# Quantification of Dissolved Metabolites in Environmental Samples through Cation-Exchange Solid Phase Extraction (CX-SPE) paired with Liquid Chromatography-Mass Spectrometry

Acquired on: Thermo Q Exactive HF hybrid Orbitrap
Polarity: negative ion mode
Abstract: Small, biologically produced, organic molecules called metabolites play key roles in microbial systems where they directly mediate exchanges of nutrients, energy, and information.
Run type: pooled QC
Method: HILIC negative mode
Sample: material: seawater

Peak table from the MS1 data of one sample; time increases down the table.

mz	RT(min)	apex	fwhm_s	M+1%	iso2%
400.869	13.32	1.6e5	95	-	-
126.030	13.32	5.3e4	17	-	-
417.977	13.32	4.3e4	43	-	-
137.940	13.33	2.1e5	171	-	-
163.024	13.33	1.2e5	35	-	-
310.879	13.33	8.6e4	94	-	-
99.008	13.33	4.0e4	8	-	-
116.928	13.37	2.8e5	6	-	-
194.906	13.37	1.4e5	9	-	-
80.916	13.37	9.2e4	127	-	-
99.925	13.37	4.8e4	7	-	-
294.904	13.38	3.0e5	98	-	-
139.006	13.38	1.2e5	30	-	-
114.019	13.38	1.1e5	19	-	-
127.896	13.40	4.3e4	12	-	-
114.935	13.41	8.6e4	14	-	-
61.027	13.41	6.5e4	66	-	-
116.959	13.41	6.4e4	77	-	-
115.003	13.43	2.5e5	24	-	-
334.897	13.43	2.3e5	101	-	-
213.985	13.43	5.1e4	9	-	-
212.133	13.43	5.0e4	31	-	-
61.009	13.43	4.3e4	24	-	-
92.927	13.43	3.9e4	84	-	-
193.035	13.43	3.9e4	9	-	-
141.001	13.50	9.8e4	55	-	-
61.004	13.50	4.0e4	11	-	-
227.105	13.50	3.9e4	25	-	-
89.023	13.53	6.8e4	54	-	-
181.014	13.58	1.1e5	14	-	-
228.982	13.58	8.1e4	13	-	-
350.871	13.58	7.3e4	83	-	-
155.988	13.58	6.3e4	15	-	-
125.899	13.60	6.8e4	42	-	-
506.833	13.60	4.0e4	83	-	-
200.986	13.62	2.1e5	15	-	-
244.906	13.62	1.2e5	98	-	-
440.862	13.62	6.7e4	71	-	-
289.116	13.62	6.2e4	9	-	-
212.019	13.62	5.4e4	22	-	-
114.019	13.65	1.2e5	32	-	-
115.029	13.65	6.5e4	12	-	-
76.987	13.65	6.1e4	10	-	-
155.036	13.65	5.7e4	10	-	-
95.060	13.65	5.7e4	20	-	-
246.898	13.65	5.0e4	70	-	-
305.089	13.65	4.1e4	14	-	-
218.105	13.65	3.9e4	39	-	-
166.957	13.67	1.6e5	254	-	-
160.062	13.68	9.5e4	17	-	-
121.059	13.68	4.5e4	16	-	-
127.896	13.68	3.8e4	20	-	-
182.057	13.68	3.8e4	8	-	-
114.935	13.70	1.2e5	16	-	-
61.002	13.70	9.5e4	9	-	-
79.029	13.70	6.0e4	17	-	-
242.105	13.70	5.2e4	25	-	-
131.044	13.70	4.3e4	26	-	-
61.009	13.70	4.0e4	22	-	-
152.986	13.72	1.4e5	12	-	-
164.035	13.72	4.2e4	29	-	-
141.066	13.72	4.1e4	10	-	-
84.044	13.72	3.9e4	53	-	-
132.020	13.73	5.1e4	81	-	-
107.986	13.73	5.0e4	11	-	-
204.913	13.75	1.2e5	101	-	-
115.014	13.75	4.4e4	19	-	-
61.017	13.78	9.4e4	10	-	-
226.074	13.80	4.6e4	39	-	-
90.009	13.82	3.1e5	6	-	-
108.019	13.82	2.0e5	31	-	-
135.056	13.82	1.2e5	16	-	-
133.059	13.82	8.9e4	7	-	-
176.083	13.82	6.6e4	24	-	-
199.062	13.82	5.9e4	27	-	-
117.020	13.82	5.2e4	16	-	-
178.934	13.82	4.2e4	100	-	-
116.928	13.83	1.4e5	41	-	-
215.002	13.83	8.6e4	11	-	-
565.049	13.85	6.5e4	10	-	-
170.004	13.85	5.0e4	11	-	-
122.035	13.87	3.1e5	10	-	-
164.082	13.87	1.1e5	16	-	-
114.935	13.87	9.8e4	30	-	-
281.052	13.87	8.7e4	14	-	-
61.005	13.88	4.6e4	21	-	-
212.131	13.88	4.6e4	7	-	-
61.017	13.90	6.5e4	6	-	-
61.997	13.91	2.3e5	4	-	-
222.915	13.91	4.5e4	93	-	-
227.525	13.93	4.0e4	69	-	-
139.006	13.96	1.1e5	18	-	-
212.134	13.96	5.1e4	22	-	-
155.988	13.98	8.3e4	12	-	-
222.969	13.98	4.2e4	9	-	-
362.052	14.01	4.1e4	16	-	-
99.989	14.03	2.0e5	11	-	-
226.995	14.03	6.0e4	14	-	-
212.019	14.03	5.4e4	16	-	-
212.017	14.05	5.3e4	27	-	-
125.899	14.06	6.8e4	20	-	-
157.011	14.06	5.6e4	28	-	-
135.031	14.08	8.2e4	9	-	-
138.978	14.08	7.9e4	12	-	-
176.046	14.08	5.5e4	12	-	-
116.034	14.08	5.1e4	25	-	-
85.040	14.10	9.5e4	276	-	-
258.922	14.10	4.4e4	78	-	-
137.071	14.10	3.9e4	30	-	-
259.023	14.11	5.2e4	15	-	-
61.017	14.13	5.4e4	11	-	-
112.051	14.13	4.4e4	10	-	-
197.999	14.13	4.4e4	10	-	-
97.003	14.13	3.9e4	19	-	-
139.006	14.14	9.4e4	5	-	-
94.040	14.14	4.7e4	15	-	-
138.941	14.14	4.6e4	29	-	-
320.896	14.14	4.2e4	22	-	-
214.081	14.16	1.9e5	60	-	-
141.030	14.16	3.9e4	30	-	-
139.937	14.18	4.0e4	80	-	-
228.982	14.21	4.0e4	7	-	-
240.089	14.23	4.6e4	22	-	-
180.981	14.24	4.4e4	14	-	-
201.078	14.26	1.4e5	7	-	-
139.006	14.26	9.9e4	29	-	-
193.073	14.26	7.0e4	53	-	-
169.052	14.26	6.4e4	34	-	-
230.105	14.26	6.3e4	7	-	-
205.073	14.26	6.1e4	13	-	-
172.051	14.26	5.6e4	19	-	-
255.101	14.26	5.3e4	20	-	-
148.062	14.26	4.8e4	17	-	-
215.094	14.26	4.4e4	25	-	-
227.105	14.26	4.0e4	29	-	-
223.074	14.26	3.8e4	7	-	-
66.009	14.28	3.0e5	14	-	-
146.072	14.28	2.0e5	27	-	-
160.051	14.28	2.0e5	7	-	-
210.079	14.28	1.2e5	7	-	-
178.062	14.28	1.1e5	5	-	-
158.047	14.28	1.1e5	18	-	-
150.030	14.28	9.3e4	17	-	-
110.043	14.28	9.2e4	27	-	-
123.019	14.28	9.1e4	33	-	-
160.062	14.28	9.0e4	20	-	-
228.089	14.28	8.7e4	31	-	-
138.030	14.28	8.5e4	25	-	-
188.057	14.28	8.1e4	10	-	-
117.020	14.28	8.0e4	5	-	-
164.082	14.28	7.3e4	25	-	-
204.089	14.28	7.3e4	15	-	-
104.024	14.28	6.9e4	6	-	-
79.029	14.28	6.6e4	7	-	-
241.085	14.28	5.9e4	27	-	-
149.054	14.28	5.8e4	14	-	-
219.089	14.28	5.1e4	17	-	-
132.020	14.28	4.9e4	7	-	-
172.070	14.28	4.8e4	45	-	-
170.047	14.28	4.3e4	65	-	-
182.047	14.28	4.3e4	18	-	-
149.035	14.28	3.8e4	8	-	-
187.082	14.28	3.8e4	20	-	-
166.062	14.29	1.0e5	35	-	-
76.003	14.29	8.3e4	52	-	-
191.057	14.29	7.7e4	56	-	-
94.004	14.29	7.5e4	11	-	-
148.113	14.29	4.2e4	31	-	-
115.014	14.31	5.3e4	24	-	-
212.131	14.31	5.2e4	19	-	-
61.017	14.33	1.0e5	11	-	-
150.970	14.34	1.5e5	11	-	-
118.998	14.36	1.1e5	19	-	-
109.941	14.36	6.2e4	83	-	-
212.018	14.36	5.6e4	29	-	-
186.947	14.37	3.3e5	11	-	-
149.009	14.37	2.1e5	30	-	-
189.041	14.37	4.4e4	15	-	-
126.030	14.37	4.4e4	43	-	-
100.490	14.39	2.8e5	5	-	-
96.056	14.39	1.3e5	119	-	-
434.898	14.39	9.3e4	9	-	-
177.041	14.39	5.9e4	22	-	-
112.998	14.39	5.3e4	37	-	-
180.078	14.39	4.7e4	33	-	-
168.077	14.39	4.4e4	19	-	-
474.891	14.39	4.4e4	10	-	-
207.089	14.39	4.2e4	41	-	-
61.002	14.41	1.2e5	8	-	-
188.944	14.41	1.2e5	12	-	-
168.981	14.41	6.8e4	13	-	-
100.986	14.42	2.3e5	10	-	-
114.935	14.42	1.2e5	19	-	-
156.996	14.42	1.1e5	14	-	-
61.004	14.42	4.4e4	7	-	-
374.953	14.44	2.1e5	9	-	-
368.926	14.44	1.2e5	12	-	-
91.021	14.44	9.1e4	370	-	-
468.927	14.44	7.4e4	8	-	-
101.035	14.44	6.0e4	104	-	-
